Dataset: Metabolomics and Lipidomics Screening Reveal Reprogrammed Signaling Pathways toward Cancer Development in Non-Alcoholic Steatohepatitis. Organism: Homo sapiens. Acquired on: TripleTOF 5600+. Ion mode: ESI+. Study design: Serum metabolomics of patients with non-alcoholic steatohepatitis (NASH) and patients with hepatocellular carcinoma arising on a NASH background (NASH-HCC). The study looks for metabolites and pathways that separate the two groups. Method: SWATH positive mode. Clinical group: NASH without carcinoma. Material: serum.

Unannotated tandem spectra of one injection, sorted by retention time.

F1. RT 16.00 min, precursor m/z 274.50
149.023 : 1000
256.300 : 172
150.027 : 109
106.085 : 88
227.204 : 69
215.049 : 67
205.086 : 61
214.043 : 57
88.075 : 51
57.071 : 47

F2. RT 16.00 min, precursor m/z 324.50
302.304 : 1000
279.230 : 715
231.043 : 323
230.036 : 291
303.304 : 240
314.337 : 217
297.238 : 194
310.233 : 160
284.294 : 159
233.040 : 153

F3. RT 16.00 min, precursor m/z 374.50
353.207 : 1000
370.291 : 557
354.215 : 329
149.022 : 233
351.195 : 224
371.301 : 214
365.277 : 193
359.159 : 180
355.203 : 147
119.049 : 140

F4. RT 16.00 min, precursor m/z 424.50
407.295 : 1000
119.084 : 957
415.209 : 867
409.161 : 610
157.121 : 408
408.307 : 292
135.079 : 248
416.213 : 248
267.122 : 232
410.162 : 187

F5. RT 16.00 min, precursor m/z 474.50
184.074 : 1000
453.170 : 675
454.171 : 283
341.020 : 252
468.309 : 250
440.332 : 249
464.295 : 212
469.301 : 139
429.092 : 121
445.124 : 109

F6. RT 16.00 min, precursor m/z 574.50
556.278 : 1000
564.302 : 981
521.203 : 822
565.303 : 602
557.282 : 433
560.201 : 380
505.231 : 375
104.108 : 362
542.198 : 349
555.286 : 309

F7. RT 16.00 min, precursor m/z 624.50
610.183 : 1000
616.169 : 802
611.180 : 709
613.331 : 577
355.069 : 538
601.334 : 447
612.180 : 429
617.366 : 412
337.236 : 345
615.340 : 335

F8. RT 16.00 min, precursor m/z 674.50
661.388 : 1000
657.326 : 551
662.392 : 528
659.297 : 502
667.306 : 442
654.395 : 430
659.368 : 389
667.452 : 382
669.299 : 373
663.391 : 372

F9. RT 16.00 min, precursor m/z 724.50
705.416 : 1000
710.434 : 348
337.236 : 333
409.165 : 299
717.360 : 293
425.133 : 292
722.426 : 288
707.423 : 280
703.373 : 223
353.205 : 218

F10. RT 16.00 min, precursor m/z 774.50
758.566 : 1000
184.073 : 546
759.567 : 454
772.542 : 416
759.226 : 310
760.579 : 302
768.514 : 241
769.487 : 228
751.459 : 225
769.408 : 219

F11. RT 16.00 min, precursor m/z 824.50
816.573 : 1000
820.527 : 808
808.594 : 663
821.516 : 601
812.539 : 493
453.163 : 441
811.385 : 438
425.131 : 435
814.542 : 406
817.578 : 387

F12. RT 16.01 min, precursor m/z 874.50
860.595 : 1000
868.456 : 958
856.564 : 869
857.540 : 622
858.547 : 525
852.471 : 521
580.269 : 485
868.525 : 459
861.439 : 457
853.392 : 456

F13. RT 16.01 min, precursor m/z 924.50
921.494 : 1000
922.524 : 899
580.272 : 842
904.625 : 752
907.413 : 712
900.562 : 651
918.471 : 597
905.614 : 591
912.370 : 555
901.595 : 552

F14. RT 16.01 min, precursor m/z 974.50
965.548 : 1000
969.577 : 864
971.568 : 751
580.284 : 646
967.536 : 624
581.283 : 582
972.561 : 530
416.213 : 466
532.276 : 444
970.546 : 417

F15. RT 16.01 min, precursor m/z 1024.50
1013.605 : 1000
1009.578 : 772
416.209 : 736
1010.594 : 643
1002.142 : 607
1007.474 : 595
580.282 : 585
1022.561 : 535
702.337 : 485
1006.671 : 466

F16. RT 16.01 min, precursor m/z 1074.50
1052.623 : 1000
1057.624 : 979
416.213 : 951
1062.417 : 948
1054.450 : 893
1055.597 : 785
1053.602 : 756
580.284 : 664
1060.573 : 617
1062.658 : 616

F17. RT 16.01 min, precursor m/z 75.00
59.051 : 1000
69.045 : 167
57.060 : 107
53.038 : 78
53.003 : 78
61.029 : 72
70.066 : 57
60.080 : 57
60.052 : 51
54.005 : 50

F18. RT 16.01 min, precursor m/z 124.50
118.084 : 1000
58.065 : 815
59.048 : 428
59.072 : 258
65.037 : 205
122.095 : 197
73.064 : 193
121.026 : 182
77.038 : 145
72.081 : 140

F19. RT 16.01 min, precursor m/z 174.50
158.154 : 1000
149.024 : 706
135.104 : 555
135.044 : 538
77.037 : 465
107.049 : 424
170.097 : 393
102.092 : 335
152.068 : 303
105.070 : 293

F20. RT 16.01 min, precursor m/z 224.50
149.025 : 1000
205.160 : 818
159.063 : 512
165.056 : 372
217.106 : 368
214.255 : 324
222.112 : 312
93.070 : 305
73.065 : 296
177.128 : 258

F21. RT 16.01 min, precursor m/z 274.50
149.023 : 1000
256.302 : 169
150.027 : 122
205.086 : 110
106.086 : 95
214.042 : 65
270.263 : 64
251.166 : 52
215.051 : 51
57.070 : 47

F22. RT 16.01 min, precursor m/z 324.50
302.306 : 1000
279.233 : 616
314.343 : 363
303.308 : 258
231.043 : 246
312.324 : 198
230.038 : 169
297.247 : 153
284.295 : 153
310.240 : 123

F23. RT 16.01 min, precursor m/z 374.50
353.209 : 1000
370.295 : 552
354.212 : 293
149.022 : 285
351.195 : 253
119.048 : 212
355.206 : 196
267.121 : 181
371.298 : 179
359.165 : 177

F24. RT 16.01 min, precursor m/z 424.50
119.086 : 1000
409.161 : 638
407.302 : 454
415.215 : 318
157.122 : 275
408.303 : 191
119.049 : 172
135.081 : 154
420.254 : 144
57.034 : 140

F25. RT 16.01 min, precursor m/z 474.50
184.074 : 1000
453.170 : 741
454.171 : 241
464.309 : 240
440.331 : 196
469.294 : 192
341.020 : 174
468.309 : 163
445.121 : 152
429.089 : 133

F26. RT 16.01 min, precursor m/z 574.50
521.207 : 1000
556.280 : 936
564.308 : 854
565.307 : 523
553.269 : 432
557.281 : 427
555.292 : 408
104.106 : 327
505.233 : 276
566.352 : 267

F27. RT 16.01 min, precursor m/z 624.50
610.183 : 1000
616.170 : 789
611.185 : 692
355.071 : 679
613.331 : 636
612.176 : 543
617.362 : 542
601.332 : 537
615.349 : 345
617.170 : 338

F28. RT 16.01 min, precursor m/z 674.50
661.388 : 1000
663.411 : 604
662.407 : 472
660.371 : 420
409.160 : 346
429.091 : 338
664.168 : 328
669.308 : 322
430.097 : 296
671.369 : 284

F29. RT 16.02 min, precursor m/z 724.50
705.415 : 1000
706.427 : 474
707.428 : 288
717.364 : 275
722.424 : 250
715.338 : 239
710.416 : 238
718.345 : 224
337.236 : 213
425.140 : 204

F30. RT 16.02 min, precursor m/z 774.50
758.573 : 1000
184.073 : 603
772.554 : 519
759.587 : 406
758.229 : 396
760.585 : 316
770.519 : 237
453.173 : 219
763.387 : 216
409.165 : 211

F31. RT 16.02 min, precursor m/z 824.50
816.564 : 1000
425.133 : 617
820.521 : 463
817.572 : 428
453.168 : 383
807.593 : 330
822.536 : 293
812.516 : 250
815.407 : 216
532.274 : 203

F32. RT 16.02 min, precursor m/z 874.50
860.577 : 1000
856.564 : 657
858.551 : 597
861.603 : 576
871.470 : 465
857.523 : 462
821.527 : 391
861.466 : 379
869.487 : 378
736.333 : 336

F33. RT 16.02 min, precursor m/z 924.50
921.524 : 1000
905.632 : 572
904.623 : 561
906.478 : 493
909.431 : 474
907.449 : 453
911.499 : 396
916.417 : 395
900.584 : 392
918.479 : 346

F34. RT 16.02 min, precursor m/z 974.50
969.579 : 1000
965.545 : 522
970.583 : 457
416.218 : 411
580.282 : 391
951.455 : 338
702.351 : 324
960.750 : 302
966.229 : 302
966.599 : 295

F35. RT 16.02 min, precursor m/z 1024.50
1009.555 : 1000
1010.590 : 898
416.221 : 805
1005.124 : 704
580.283 : 670
1013.602 : 561
1022.885 : 507
1003.427 : 470
1013.460 : 441
1019.812 : 425

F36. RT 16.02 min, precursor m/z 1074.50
1063.554 : 1000
1061.565 : 975
1055.630 : 838
580.273 : 744
1064.465 : 670
416.218 : 649
1057.631 : 643
1070.576 : 643
1057.700 : 557
702.339 : 478

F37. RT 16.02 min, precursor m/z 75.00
59.050 : 1000
69.046 : 126
58.067 : 117
53.002 : 106
60.053 : 102
60.084 : 84
70.068 : 72
61.029 : 68
53.039 : 55
58.028 : 50

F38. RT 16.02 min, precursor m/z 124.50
118.086 : 1000
58.065 : 645
59.049 : 304
59.073 : 193
65.038 : 158
107.076 : 156
121.031 : 146
119.090 : 143
73.064 : 97
72.080 : 97

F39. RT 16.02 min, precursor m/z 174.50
158.157 : 1000
149.025 : 616
135.044 : 416
131.069 : 355
162.113 : 312
105.071 : 306
133.066 : 304
135.099 : 272
107.049 : 230
121.031 : 226

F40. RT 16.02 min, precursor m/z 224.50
149.024 : 1000
205.160 : 583
159.066 : 327
217.114 : 298
93.067 : 284
129.071 : 268
214.256 : 256
220.182 : 235
165.056 : 208
147.109 : 199

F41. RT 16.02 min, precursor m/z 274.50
149.023 : 1000
256.299 : 167
150.026 : 132
205.084 : 118
227.200 : 60
106.086 : 58
261.217 : 43
57.069 : 42
88.075 : 40
119.049 : 36

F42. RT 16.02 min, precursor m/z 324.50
302.306 : 1000
279.233 : 839
303.307 : 244
297.242 : 241
280.238 : 225
231.041 : 214
314.342 : 211
284.294 : 210
230.035 : 179
312.321 : 179

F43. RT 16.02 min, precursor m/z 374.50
353.213 : 1000
370.296 : 573
354.218 : 330
119.049 : 324
351.195 : 310
149.024 : 229
267.125 : 224
355.213 : 211
372.245 : 180
359.163 : 179

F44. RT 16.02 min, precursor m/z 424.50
409.163 : 1000
119.086 : 790
415.208 : 751
407.299 : 722
267.124 : 409
157.123 : 297
410.163 : 286
408.310 : 279
135.080 : 236
411.196 : 210

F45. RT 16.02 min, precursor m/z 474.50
184.074 : 1000
453.165 : 673
445.120 : 273
464.301 : 210
341.017 : 209
468.314 : 201
469.292 : 158
454.166 : 154
465.288 : 151
429.085 : 145

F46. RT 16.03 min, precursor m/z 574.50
556.280 : 1000
564.306 : 932
521.211 : 722
565.311 : 515
553.293 : 490
555.283 : 480
557.288 : 403
104.106 : 396
566.326 : 359
522.209 : 354

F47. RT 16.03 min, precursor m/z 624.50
610.185 : 1000
613.339 : 720
611.188 : 698
355.073 : 694
616.174 : 596
601.331 : 504
617.366 : 432
612.186 : 423
399.323 : 406
615.337 : 357

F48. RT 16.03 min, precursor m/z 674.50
661.387 : 1000
669.300 : 232
671.329 : 228
429.099 : 227
659.268 : 222
662.389 : 222
672.354 : 215
663.400 : 205
443.322 : 196
661.272 : 193

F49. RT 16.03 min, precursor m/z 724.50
705.421 : 1000
425.139 : 567
409.161 : 543
701.375 : 431
706.422 : 386
337.232 : 367
710.442 : 312
709.418 : 298
717.343 : 293
711.423 : 285

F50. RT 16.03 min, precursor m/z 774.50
758.566 : 1000
184.074 : 669
772.549 : 525
759.575 : 486
760.577 : 461
758.208 : 328
409.164 : 265
760.227 : 243
763.394 : 224
759.232 : 220

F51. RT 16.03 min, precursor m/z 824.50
816.573 : 1000
820.525 : 814
425.136 : 452
814.536 : 431
821.514 : 423
817.426 : 413
812.525 : 405
803.415 : 362
817.573 : 358
818.430 : 308

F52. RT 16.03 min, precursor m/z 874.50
860.601 : 1000
872.550 : 988
858.548 : 845
861.504 : 775
865.357 : 660
869.376 : 641
556.274 : 637
856.578 : 603
862.436 : 601
861.607 : 584

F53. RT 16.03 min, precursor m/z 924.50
921.518 : 1000
907.444 : 737
905.623 : 507
906.632 : 495
904.647 : 457
906.336 : 428
908.472 : 418
901.596 : 393
532.280 : 389
580.275 : 385

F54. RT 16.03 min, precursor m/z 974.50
965.544 : 1000
969.585 : 969
966.529 : 877
970.577 : 843
580.281 : 721
970.324 : 712
972.483 : 663
963.472 : 606
416.216 : 593
964.549 : 551

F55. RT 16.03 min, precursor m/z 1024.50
416.210 : 1000
1013.585 : 984
1012.585 : 861
1014.603 : 857
1004.596 : 693
1021.201 : 661
1006.662 : 651
1015.385 : 616
1010.549 : 613
1001.580 : 610

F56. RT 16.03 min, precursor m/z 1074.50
1058.601 : 1000
1072.512 : 860
1064.613 : 694
580.275 : 666
1050.888 : 630
1065.503 : 593
1057.648 : 591
416.212 : 590
1052.832 : 531
1068.612 : 530

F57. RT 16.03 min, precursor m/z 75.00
59.049 : 1000
69.043 : 199
53.001 : 143
61.032 : 108
72.080 : 87
53.038 : 75
60.079 : 63
70.065 : 59
60.047 : 42
55.053 : 33

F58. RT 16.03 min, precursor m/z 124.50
118.088 : 1000
58.065 : 738
65.039 : 319
59.050 : 223
59.073 : 221
73.067 : 208
114.093 : 164
72.082 : 135
121.032 : 127
108.081 : 112

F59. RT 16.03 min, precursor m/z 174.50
158.154 : 1000
149.025 : 687
135.044 : 425
161.098 : 271
107.049 : 212
105.070 : 199
163.041 : 198
172.099 : 191
135.086 : 187
166.063 : 187

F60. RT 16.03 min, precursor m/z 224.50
149.024 : 1000
205.160 : 959
220.181 : 494
165.058 : 388
217.114 : 339
159.065 : 324
95.085 : 294
214.258 : 280
91.055 : 254
177.127 : 253

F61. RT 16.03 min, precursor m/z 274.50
149.022 : 1000
256.298 : 132
150.025 : 101
205.083 : 75
106.084 : 54
119.047 : 40
227.204 : 36
95.083 : 31
121.028 : 31

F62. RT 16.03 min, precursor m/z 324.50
302.308 : 1000
279.233 : 764
314.343 : 258
297.243 : 236
284.295 : 227
312.327 : 220
280.238 : 201
231.046 : 182
303.313 : 173
230.038 : 154

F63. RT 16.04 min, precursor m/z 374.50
353.208 : 1000
370.294 : 406
119.048 : 309
149.023 : 259
354.208 : 249
351.195 : 190
359.162 : 176
267.123 : 175
367.247 : 143
365.279 : 131

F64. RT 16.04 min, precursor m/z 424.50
409.164 : 1000
407.301 : 635
119.086 : 527
415.210 : 470
267.124 : 457
410.162 : 364
387.181 : 252
408.323 : 243
119.051 : 216
157.122 : 192

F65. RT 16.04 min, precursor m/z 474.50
184.072 : 1000
453.166 : 547
454.169 : 250
341.015 : 247
464.300 : 239
440.325 : 176
445.118 : 129
469.298 : 125
468.297 : 124
465.265 : 119

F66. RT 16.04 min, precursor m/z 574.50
556.277 : 1000
564.303 : 961
521.205 : 868
563.302 : 479
565.287 : 418
553.286 : 406
542.188 : 390
557.290 : 379
505.228 : 377
566.332 : 366

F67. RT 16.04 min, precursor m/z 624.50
610.188 : 1000
355.074 : 695
613.325 : 653
616.176 : 591
611.185 : 554
617.363 : 524
612.182 : 429
399.327 : 336
614.336 : 269
601.323 : 258

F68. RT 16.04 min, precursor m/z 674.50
661.387 : 1000
663.384 : 442
662.397 : 441
409.164 : 343
657.350 : 320
659.335 : 303
652.362 : 302
653.385 : 296
655.347 : 279
660.448 : 259

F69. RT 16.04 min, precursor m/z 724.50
705.420 : 1000
425.135 : 609
706.420 : 461
409.158 : 460
710.433 : 454
707.415 : 348
717.356 : 329
337.231 : 302
716.374 : 230
703.384 : 207

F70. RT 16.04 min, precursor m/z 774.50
758.569 : 1000
184.072 : 492
772.538 : 415
409.161 : 406
760.582 : 331
759.574 : 311
758.209 : 303
770.494 : 244
750.446 : 229
768.502 : 227

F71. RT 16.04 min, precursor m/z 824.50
425.135 : 1000
816.563 : 618
817.554 : 377
453.165 : 262
426.137 : 249
806.470 : 234
820.529 : 207
812.525 : 200
427.137 : 170
812.492 : 164

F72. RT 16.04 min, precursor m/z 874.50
860.596 : 1000
580.284 : 611
856.561 : 545
872.510 : 467
556.286 : 340
861.571 : 319
865.473 : 288
857.567 : 288
564.322 : 266
532.284 : 259

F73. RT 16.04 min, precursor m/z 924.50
921.520 : 1000
904.623 : 794
905.610 : 580
922.527 : 572
922.924 : 455
416.221 : 452
905.213 : 438
915.513 : 399
906.630 : 384
900.571 : 382

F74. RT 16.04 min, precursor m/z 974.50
969.558 : 1000
965.529 : 718
964.591 : 546
968.535 : 533
953.478 : 528
955.451 : 512
580.281 : 499
956.607 : 495
966.565 : 469
972.131 : 454

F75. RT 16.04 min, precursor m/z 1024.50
416.218 : 1000
1013.608 : 915
1009.566 : 819
580.276 : 709
1016.441 : 663
1012.861 : 542
1013.319 : 542
1019.245 : 527
1019.512 : 526
1005.354 : 484

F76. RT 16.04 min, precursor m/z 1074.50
1057.619 : 1000
1053.590 : 886
416.214 : 885
1051.328 : 609
1055.586 : 575
1059.633 : 554
1052.189 : 514
1069.570 : 503
1061.487 : 501
580.284 : 481

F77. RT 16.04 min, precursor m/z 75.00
59.050 : 1000
69.044 : 238
61.031 : 223
53.003 : 153
70.068 : 126
60.052 : 118
60.081 : 104
53.039 : 72
72.044 : 64
52.031 : 50

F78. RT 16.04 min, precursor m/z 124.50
118.087 : 1000
58.065 : 662
59.050 : 430
65.039 : 251
59.072 : 194
122.098 : 139
121.029 : 138
73.066 : 132
91.056 : 128
72.081 : 124

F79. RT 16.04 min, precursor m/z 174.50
158.154 : 1000
149.023 : 642
135.043 : 449
135.103 : 239
163.122 : 223
162.112 : 216
170.098 : 204
163.038 : 200
93.062 : 194
155.109 : 194

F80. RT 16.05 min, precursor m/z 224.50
149.023 : 1000
205.157 : 700
214.252 : 375
159.062 : 318
219.175 : 291
220.181 : 264
165.054 : 258
91.055 : 252
222.111 : 244
217.110 : 240

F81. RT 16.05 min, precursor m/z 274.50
149.023 : 1000
256.301 : 116
119.049 : 81
150.026 : 80
205.086 : 63
106.086 : 62
227.200 : 51
121.027 : 46
201.042 : 40
214.043 : 40

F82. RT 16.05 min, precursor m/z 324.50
302.307 : 1000
279.234 : 699
314.342 : 279
320.297 : 220
297.245 : 202
312.329 : 198
284.296 : 179
303.307 : 178
307.251 : 161
280.236 : 149

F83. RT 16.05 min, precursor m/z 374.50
353.211 : 1000
119.048 : 400
370.292 : 399
354.213 : 295
267.121 : 222
149.022 : 220
351.190 : 216
359.161 : 182
367.187 : 158
371.303 : 152

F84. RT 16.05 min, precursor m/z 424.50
409.165 : 1000
267.123 : 614
407.298 : 571
415.213 : 443
119.084 : 410
410.164 : 333
119.047 : 319
420.249 : 204
157.121 : 188
387.183 : 186

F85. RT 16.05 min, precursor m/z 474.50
184.072 : 1000
453.169 : 562
464.303 : 339
440.327 : 234
341.019 : 198
468.311 : 173
445.120 : 168
465.283 : 167
455.186 : 141
454.170 : 133

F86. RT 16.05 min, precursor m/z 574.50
556.278 : 1000
564.307 : 597
521.210 : 521
557.275 : 427
561.306 : 314
505.230 : 313
563.328 : 281
565.309 : 276
567.298 : 276
553.279 : 269

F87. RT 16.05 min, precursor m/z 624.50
610.186 : 1000
617.367 : 787
355.075 : 786
613.339 : 620
611.184 : 588
399.328 : 548
621.399 : 547
616.173 : 471
221.085 : 424
356.075 : 409

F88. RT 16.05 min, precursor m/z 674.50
661.385 : 1000
657.362 : 512
662.401 : 434
653.310 : 364
409.163 : 359
429.087 : 320
669.310 : 310
663.364 : 301
655.345 : 300
659.277 : 293

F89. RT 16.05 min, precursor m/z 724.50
425.136 : 1000
705.420 : 956
409.158 : 663
701.381 : 561
706.415 : 420
707.401 : 371
337.232 : 352
353.203 : 289
708.418 : 282
426.142 : 275

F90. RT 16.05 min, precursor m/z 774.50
758.571 : 1000
184.074 : 647
772.543 : 542
759.563 : 404
758.228 : 293
770.505 : 292
768.493 : 255
409.162 : 232
760.580 : 228
751.432 : 192

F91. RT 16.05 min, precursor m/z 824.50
425.136 : 1000
816.568 : 720
426.136 : 306
817.580 : 297
805.394 : 295
820.520 : 291
806.580 : 269
804.456 : 229
821.536 : 225
453.174 : 216

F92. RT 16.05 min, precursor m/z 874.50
860.616 : 1000
862.572 : 728
856.578 : 665
867.422 : 586
858.558 : 583
851.486 : 526
857.480 : 489
556.278 : 474
861.374 : 471
867.506 : 469

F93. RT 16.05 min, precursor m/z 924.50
904.614 : 1000
900.597 : 896
690.388 : 638
902.609 : 580
907.242 : 549
906.552 : 548
922.511 : 520
905.610 : 499
921.539 : 488
909.532 : 482

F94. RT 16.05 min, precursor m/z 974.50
969.577 : 1000
972.864 : 674
959.593 : 548
970.546 : 521
965.549 : 507
966.542 : 506
580.273 : 488
953.506 : 471
952.986 : 423
968.170 : 414

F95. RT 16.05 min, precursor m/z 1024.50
1013.596 : 1000
1002.997 : 842
1009.587 : 829
416.212 : 737
1014.614 : 659
1008.657 : 619
1015.527 : 619
1018.487 : 552
1014.133 : 532
1004.881 : 529

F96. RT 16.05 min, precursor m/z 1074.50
1053.601 : 1000
1070.416 : 730
1051.641 : 723
580.285 : 691
1066.519 : 591
1057.410 : 569
1069.576 : 550
416.208 : 542
1058.684 : 477
1057.647 : 454

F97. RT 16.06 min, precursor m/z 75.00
59.050 : 1000
69.045 : 248
53.001 : 154
70.066 : 85
61.030 : 79
72.083 : 66
60.046 : 61
58.030 : 55
52.030 : 51
51.024 : 50

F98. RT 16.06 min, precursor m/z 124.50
118.087 : 1000
58.066 : 381
59.050 : 310
59.073 : 171
121.033 : 169
114.092 : 126
73.065 : 112
91.055 : 109
65.040 : 98
108.080 : 95

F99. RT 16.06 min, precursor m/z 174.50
158.153 : 1000
149.022 : 938
135.042 : 515
130.064 : 367
158.092 : 354
123.116 : 304
133.063 : 267
162.111 : 260
152.144 : 251
136.046 : 244

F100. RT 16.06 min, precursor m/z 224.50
149.021 : 1000
205.158 : 612
159.066 : 394
217.109 : 281
173.085 : 274
165.053 : 232
177.055 : 227
158.025 : 219
220.181 : 216
93.071 : 204
